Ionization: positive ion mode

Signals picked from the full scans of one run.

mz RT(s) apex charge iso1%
622.629 1046 7.9e1 - -
904.525 1046 6.2e1 1 48
797.526 1047 3.9e3 1 43
792.568 1047 1.3e3 1 54
813.501 1047 3.2e2 1 53
613.491 1047 3.1e2 1 50
806.584 1047 2.5e2 1 46
865.518 1047 1.2e2 1 65
707.402 1047 6.1e1 - -
771.472 1047 5.4e2 1 43
731.444 1047 3.8e2 1 44
691.412 1047 2.9e2 1 46
753.410 1047 1.9e2 1 55
1572.060 1047 1.6e2 1 109
766.511 1047 1.5e2 1 52
800.525 1047 1.4e2 - -
726.473 1047 1.0e2 - -
833.475 1047 8.8e1 1 60
748.451 1047 8.7e1 - -
552.555 1047 7.7e1 - -
788.474 1047 6.7e1 - -
862.612 1047 6.2e1 - -
792.571 1048 1.0e3 1 70
616.585 1048 5.1e1 - -
594.599 1049 8.0e1 - -
610.628 1049 6.6e1 - -
550.533 1049 5.7e1 - -
644.610 1050 5.5e1 - -
568.590 1050 5.5e1 - -
606.596 1051 8.2e1 - -
662.651 1051 6.3e1 - -
648.650 1051 7.0e1 - -
650.645 1051 6.2e1 - -
566.563 1052 7.0e1 - -
650.655 1052 6.3e1 - -
591.559 1053 5.2e1 - -
579.564 1053 5.6e1 - -
592.580 1054 7.2e1 - -
580.586 1054 6.5e1 - -
576.543 1054 5.7e1 - -
